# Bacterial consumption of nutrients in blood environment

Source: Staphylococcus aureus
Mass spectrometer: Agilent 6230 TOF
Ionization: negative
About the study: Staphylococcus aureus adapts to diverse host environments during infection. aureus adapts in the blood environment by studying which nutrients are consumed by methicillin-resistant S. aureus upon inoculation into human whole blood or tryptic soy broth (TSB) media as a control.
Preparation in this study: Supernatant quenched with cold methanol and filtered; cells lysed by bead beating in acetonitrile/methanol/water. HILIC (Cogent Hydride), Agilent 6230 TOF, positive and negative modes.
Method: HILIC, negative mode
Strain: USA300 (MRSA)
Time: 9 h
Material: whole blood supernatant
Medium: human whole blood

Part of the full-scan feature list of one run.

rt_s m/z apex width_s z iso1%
260 792.530 6.9e4 37 1 50
261 870.546 5.5e4 40 1 47
266 292.926 7.7e4 7 - -
269 228.983 6.3e4 325 - -
271 487.304 5.7e4 9 1 32
275 194.968 4.7e4 59 - -
279 93.007 8.0e4 110 - -
280 212.964 7.4e5 84 1 8
280 100.967 9.6e4 78 - -
280 145.976 3.9e4 86 - -
280 311.038 3.5e4 11 - -
281 144.976 5.6e5 87 - -
281 126.986 7.0e4 82 - -
281 804.569 4.5e4 51 1 37
282 98.971 1.5e5 85 - -
282 214.955 4.8e4 69 - -
282 208.953 3.3e4 9 - -
284 142.977 4.6e5 207 - -
285 140.985 4.5e4 121 1 10
287 92.007 2.2e5 107 - -
287 211.969 9.7e4 61 - -
289 233.028 4.1e5 106 1 9
291 210.968 1.2e6 68 - -
292 701.190 7.7e4 11 1 31
292 711.218 7.7e4 10 1 29
292 779.206 4.2e4 11 1 34
293 208.961 4.0e4 6 - -
296 354.919 5.3e4 45 1 19
297 290.941 2.5e5 37 - -
297 272.950 2.4e5 38 1 12
300 352.923 6.8e4 34 - -
303 119.946 3.7e4 48 - -
304 146.969 2.7e5 51 1 3
304 292.936 1.4e5 41 - -
304 132.948 8.5e4 9 - -
304 270.954 6.2e4 31 1 17
304 355.136 4.5e4 10 - -
306 328.116 8.8e4 11 - -
306 132.921 6.5e4 9 - -
306 370.914 6.5e4 17 1 19
306 291.942 3.8e4 31 - -
306 368.920 3.2e4 20 1 20
307 132.029 1.6e5 16 1 6
307 288.946 1.3e5 29 1 15
307 146.045 9.9e4 8 - -
307 406.132 8.2e4 12 - -
307 286.952 4.9e4 29 1 14
308 251.028 1.9e5 5 - -
308 132.867 1.2e5 28 - -
308 200.029 5.0e4 6 - -
308 136.861 4.2e4 7 - -
310 573.319 2.2e5 36 1 38
310 197.962 1.9e5 30 - -
310 137.032 3.3e4 21 - -
311 286.026 6.1e4 8 - -
311 159.074 4.8e4 13 - -
311 148.043 3.4e4 22 - -
311 222.954 3.2e4 19 - -
312 813.472 8.3e4 14 1 61
312 204.967 4.2e4 13 - -
313 248.959 6.2e5 112 1 5
313 226.044 1.0e5 15 - -
313 649.512 8.9e4 19 1 41
313 300.050 5.7e4 8 - -
313 223.043 5.4e4 19 - -
313 284.018 4.2e4 11 - -
313 102.957 3.2e4 104 - -
314 237.087 9.5e4 19 1 16
314 129.975 9.3e4 15 - -
314 112.040 8.8e4 19 - -
315 506.334 6.2e4 21 - -
315 745.486 4.5e4 19 1 56
315 216.022 3.4e4 14 - -
317 248.040 8.5e4 21 - -
318 180.971 3.9e5 115 1 4
318 119.035 2.3e5 20 - -
318 505.331 1.8e5 21 - -
318 459.325 1.7e5 47 1 37
321 132.922 5.5e4 81 1 16
327 134.045 4.9e4 15 - -
329 216.933 5.5e4 13 1 11
358 724.871 1.2e5 92 - -
360 996.820 4.9e4 83 - -
363 1064.807 4.0e4 82 - -
365 792.858 1.0e5 90 - -
369 758.864 3.3e4 83 - -
370 928.833 6.1e4 83 - -
370 1132.795 3.4e4 80 - -
374 860.845 7.2e4 85 - -
380 723.500 6.3e4 16 1 46
381 690.877 3.5e4 84 - -
392 384.934 1.8e5 142 - -
394 588.896 1.5e5 103 - -
394 656.883 1.4e5 99 - -
399 520.908 1.6e5 121 - -
401 452.921 1.3e5 114 - -
404 316.946 1.3e5 139 - -
418 723.501 4.8e4 15 1 44
422 808.832 4.0e4 47 1 21
424 672.857 5.1e4 88 - -
